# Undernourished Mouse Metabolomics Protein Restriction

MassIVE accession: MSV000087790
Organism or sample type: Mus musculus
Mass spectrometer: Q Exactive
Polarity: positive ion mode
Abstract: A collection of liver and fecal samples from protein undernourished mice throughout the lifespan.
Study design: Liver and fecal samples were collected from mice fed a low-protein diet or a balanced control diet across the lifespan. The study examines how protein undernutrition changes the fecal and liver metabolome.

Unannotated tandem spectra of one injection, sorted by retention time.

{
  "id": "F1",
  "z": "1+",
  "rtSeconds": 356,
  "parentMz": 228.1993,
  "productMz": [55.0553, 67.0553, 69.0710, 81.0711, 83.0867, 93.0712, 95.0869, 97.1026, 109.1028, 119.0873, 133.1033, 175.1505, 193.1613, 228.1996],
  "relInt": [367, 495, 236, 498, 354, 115, 1000, 186, 494, 87, 100, 426, 275, 147]
}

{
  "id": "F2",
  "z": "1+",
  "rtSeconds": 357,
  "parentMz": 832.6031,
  "productMz": [107.0870, 145.1032, 159.1188, 235.1511, 335.2414, 353.2519, 355.2675, 371.2634, 373.2791, 389.2736, 391.2870, 407.2839, 424.3109, 426.3271],
  "relInt": [202, 224, 234, 213, 338, 1000, 766, 535, 638, 845, 210, 341, 273, 257]
}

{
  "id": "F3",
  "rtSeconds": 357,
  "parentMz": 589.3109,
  "productMz": [211.1258, 299.1433, 318.1648, 332.1808, 333.1878, 346.1957, 348.2112, 392.2038, 405.2100, 406.2179, 421.2444, 464.2243, 465.2320, 589.3100],
  "relInt": [88, 145, 148, 94, 487, 933, 308, 95, 100, 254, 79, 848, 423, 1000]
}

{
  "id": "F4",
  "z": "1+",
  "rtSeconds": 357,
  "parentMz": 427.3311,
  "productMz": [81.0711, 93.0712, 95.0869, 105.0714, 107.0869, 119.0872, 131.0875, 145.1032, 159.1189, 165.0933, 355.2674, 356.2710, 373.2786, 374.2817],
  "relInt": [166, 140, 131, 153, 148, 147, 95, 147, 122, 132, 537, 1000, 327, 599]
}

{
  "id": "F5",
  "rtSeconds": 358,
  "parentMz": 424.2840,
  "productMz": [81.0711, 93.0712, 95.0869, 105.0714, 107.0870, 119.0872, 145.1032, 157.1034, 335.2411, 353.2517, 371.2626, 389.2737, 406.2722, 407.2844],
  "relInt": [140, 164, 169, 138, 162, 144, 175, 143, 279, 1000, 872, 518, 192, 167]
}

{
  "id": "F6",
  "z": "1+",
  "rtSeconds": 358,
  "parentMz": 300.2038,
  "productMz": [55.0553, 67.0552, 69.0710, 79.0553, 81.0710, 91.0555, 93.0712, 95.0868, 107.0869, 121.1027, 161.1348, 163.1505, 187.1506, 283.1760],
  "relInt": [177, 298, 247, 577, 460, 199, 801, 286, 555, 343, 182, 1000, 175, 664]
}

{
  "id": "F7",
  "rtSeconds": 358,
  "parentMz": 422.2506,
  "productMz": [81.0711, 93.0715, 108.0823, 119.0873, 130.0670, 168.1045, 180.1045, 209.1354, 293.1900, 299.1423, 333.2251, 351.2360, 369.2474, 387.2587],
  "relInt": [52, 46, 126, 51, 1000, 234, 175, 60, 281, 64, 72, 105, 322, 129]
}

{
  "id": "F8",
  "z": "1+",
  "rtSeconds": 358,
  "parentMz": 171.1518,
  "productMz": [55.0552, 71.9520, 72.0455, 83.0867, 89.0722, 89.9568, 100.1134, 171.1516],
  "relInt": [257, 29, 1000, 283, 821, 29, 46, 879]
}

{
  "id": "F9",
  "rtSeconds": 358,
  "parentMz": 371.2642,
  "productMz": [81.0710, 95.0867, 105.0713, 107.0871, 119.0870, 131.0876, 145.1030, 159.1190, 183.1193, 197.1354, 252.1904, 335.2409, 353.2521, 371.2624],
  "relInt": [206, 170, 231, 204, 187, 139, 217, 158, 156, 150, 136, 121, 745, 1000]
}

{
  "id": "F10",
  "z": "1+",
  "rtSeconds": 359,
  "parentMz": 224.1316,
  "productMz": [58.0662, 60.0818, 79.0553, 91.0556, 93.0712, 103.0556, 105.0462, 119.0508, 121.0666, 141.9608, 155.9766, 159.9714, 165.0570, 224.1311],
  "relInt": [164, 100, 269, 188, 837, 36, 49, 88, 260, 44, 36, 42, 440, 1000]
}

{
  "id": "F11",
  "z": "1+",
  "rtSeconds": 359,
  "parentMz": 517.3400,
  "productMz": [81.0711, 93.0714, 105.0714, 107.0507, 107.0870, 119.0872, 121.1030, 123.0460, 126.0237, 133.1035, 147.1188, 161.1344, 463.2803, 464.2898],
  "relInt": [229, 174, 216, 377, 184, 190, 165, 189, 679, 192, 170, 154, 166, 1000]
}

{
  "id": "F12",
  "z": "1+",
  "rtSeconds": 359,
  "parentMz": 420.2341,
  "productMz": [57.0710, 71.0866, 81.0711, 85.1023, 93.0711, 107.0868, 130.0670, 149.0255, 166.0886, 235.1255, 280.1239, 291.1749, 295.1483, 303.1743],
  "relInt": [232, 463, 77, 244, 66, 85, 444, 352, 546, 95, 76, 155, 1000, 79]
}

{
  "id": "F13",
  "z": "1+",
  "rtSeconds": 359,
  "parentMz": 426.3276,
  "productMz": [81.0710, 93.0712, 95.0870, 105.0714, 107.0870, 119.0874, 121.1028, 133.1035, 145.1033, 147.1187, 159.1194, 199.1508, 355.2678, 373.2785],
  "relInt": [86, 86, 102, 115, 120, 84, 58, 80, 86, 80, 90, 66, 1000, 648]
}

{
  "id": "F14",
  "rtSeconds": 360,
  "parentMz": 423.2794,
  "productMz": [81.0711, 93.0714, 95.0868, 105.0715, 107.0873, 109.1027, 121.1028, 130.0673, 133.1029, 145.1032, 341.2501, 351.2366, 405.2687, 423.2812],
  "relInt": [214, 274, 262, 215, 224, 134, 128, 160, 127, 146, 170, 135, 1000, 141]
}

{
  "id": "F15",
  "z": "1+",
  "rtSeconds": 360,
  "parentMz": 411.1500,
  "productMz": [79.0554, 107.0507, 141.0566, 153.0567, 163.0416, 167.0363, 179.0365, 181.0520, 193.0523, 271.1000, 287.0953, 299.0954, 305.1059, 317.1056],
  "relInt": [45, 1000, 97, 86, 37, 68, 122, 67, 216, 43, 177, 191, 65, 58]
}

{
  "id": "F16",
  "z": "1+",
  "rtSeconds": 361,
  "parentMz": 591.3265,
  "productMz": [136.0777, 164.0730, 180.1045, 211.1261, 225.1413, 256.1234, 269.1324, 283.1478, 299.1431, 301.1581, 343.1697, 466.2400, 467.2464, 591.3254],
  "relInt": [166, 165, 79, 69, 51, 24, 26, 45, 324, 24, 1000, 281, 41, 607]
}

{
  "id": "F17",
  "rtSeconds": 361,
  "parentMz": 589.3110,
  "productMz": [299.1423, 318.1636, 332.1818, 333.1875, 346.1954, 348.2106, 392.2026, 404.1988, 405.2097, 406.2170, 464.2250, 465.2326, 466.2394, 589.3097],
  "relInt": [157, 130, 70, 594, 827, 292, 145, 67, 81, 238, 815, 404, 74, 1000]
}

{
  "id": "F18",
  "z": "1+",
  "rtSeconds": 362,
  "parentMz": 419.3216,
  "productMz": [50.0476, 57.0709, 58.9664, 71.0866, 81.0709, 85.1023, 119.0512, 121.0295, 127.1499, 149.0254, 292.9695, 352.2753, 368.9205],
  "relInt": [49, 602, 36, 1000, 75, 522, 59, 54, 86, 900, 49, 48, 49]
}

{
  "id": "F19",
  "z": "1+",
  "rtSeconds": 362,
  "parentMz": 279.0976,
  "productMz": [65.0396, 67.0552, 81.0710, 83.0867, 95.0868, 108.0459, 149.0255, 170.1595, 173.0539, 201.0492, 205.0882, 219.0600, 277.1791, 279.0970],
  "relInt": [21, 47, 46, 22, 31, 22, 507, 23, 76, 270, 30, 387, 22, 1000]
}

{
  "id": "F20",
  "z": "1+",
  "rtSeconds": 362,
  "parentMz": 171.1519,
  "productMz": [55.0553, 72.0454, 83.0866, 89.0722, 100.1135, 157.1679, 171.1516],
  "relInt": [260, 1000, 305, 910, 89, 44, 990]
}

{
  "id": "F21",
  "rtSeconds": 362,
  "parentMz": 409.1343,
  "productMz": [79.0552, 93.0714, 107.0506, 121.0302, 149.0255, 153.0569, 163.0410, 167.0364, 179.0363, 197.0476, 229.0893, 257.0836, 303.0906, 315.0903],
  "relInt": [138, 125, 983, 125, 181, 405, 180, 249, 1000, 243, 167, 133, 528, 827]
}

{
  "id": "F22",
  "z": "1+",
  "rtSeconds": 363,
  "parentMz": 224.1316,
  "productMz": [58.0662, 60.0819, 79.0553, 91.0554, 93.0712, 95.0505, 113.9652, 119.0511, 121.0667, 141.9607, 155.9767, 159.9714, 165.0569, 224.1313],
  "relInt": [137, 70, 199, 184, 641, 37, 75, 73, 222, 37, 37, 50, 375, 1000]
}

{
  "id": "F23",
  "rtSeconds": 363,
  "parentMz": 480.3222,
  "productMz": [75.0274, 81.0709, 92.0541, 105.0713, 107.0870, 119.0871, 126.0238, 183.1194, 197.1350, 199.1508, 335.2424, 444.2990, 462.3080, 480.3219],
  "relInt": [1000, 183, 159, 171, 138, 170, 318, 147, 141, 157, 188, 260, 209, 590]
}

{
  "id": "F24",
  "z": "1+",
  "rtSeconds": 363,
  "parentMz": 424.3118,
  "productMz": [81.0711, 93.0712, 95.0869, 105.0714, 107.0870, 119.0873, 145.1033, 157.1033, 159.1191, 197.1351, 335.2414, 353.2520, 371.2629, 389.2734],
  "relInt": [99, 108, 130, 118, 114, 92, 152, 96, 127, 111, 130, 968, 1000, 449]
}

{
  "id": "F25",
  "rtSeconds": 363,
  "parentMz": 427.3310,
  "productMz": [81.0712, 93.0712, 95.0868, 105.0714, 107.0870, 119.0871, 145.1034, 147.1185, 159.1192, 165.0933, 355.2676, 356.2709, 373.2777, 374.2823],
  "relInt": [173, 105, 150, 105, 141, 151, 122, 108, 96, 147, 483, 1000, 261, 570]
}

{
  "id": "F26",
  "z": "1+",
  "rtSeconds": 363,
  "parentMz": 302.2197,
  "productMz": [55.0552, 61.0116, 67.0553, 69.0709, 81.0709, 83.0867, 95.0869, 109.1028, 165.1661, 189.1667, 207.1773, 240.2359, 241.2387, 285.1922],
  "relInt": [300, 340, 407, 455, 762, 256, 873, 571, 882, 420, 310, 859, 677, 1000]
}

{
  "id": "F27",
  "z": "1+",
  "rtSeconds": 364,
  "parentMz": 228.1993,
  "productMz": [55.0553, 67.0553, 69.0709, 81.0710, 83.0867, 93.0712, 95.0869, 97.1026, 109.1028, 119.0873, 133.1031, 175.1506, 193.1613, 228.1995],
  "relInt": [370, 511, 221, 492, 376, 107, 1000, 205, 523, 133, 148, 512, 235, 139]
}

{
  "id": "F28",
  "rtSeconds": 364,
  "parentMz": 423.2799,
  "productMz": [67.0552, 81.0710, 93.0711, 95.0869, 105.0713, 107.0872, 121.1030, 133.1030, 145.1030, 159.1194, 341.2522, 351.2366, 405.2686, 423.2794],
  "relInt": [92, 150, 276, 244, 180, 162, 104, 146, 152, 108, 136, 90, 1000, 116]
}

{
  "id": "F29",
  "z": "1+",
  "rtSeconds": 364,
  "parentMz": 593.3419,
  "productMz": [124.0775, 136.0778, 138.0934, 164.0729, 180.1044, 211.1259, 212.1335, 225.1414, 285.1637, 303.1744, 343.1697, 344.1771, 468.2551, 593.3408],
  "relInt": [212, 93, 56, 104, 1000, 83, 58, 66, 209, 438, 323, 611, 163, 487]
}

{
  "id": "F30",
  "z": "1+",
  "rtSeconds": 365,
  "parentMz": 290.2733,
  "productMz": [56.0506, 57.0709, 58.0662, 60.0454, 71.0866, 74.0611, 88.0769, 104.0717, 118.0879, 122.0827, 242.2260, 242.2510, 272.2615, 290.2729],
  "relInt": [103, 106, 71, 17, 36, 108, 304, 15, 59, 62, 19, 379, 18, 1000]
}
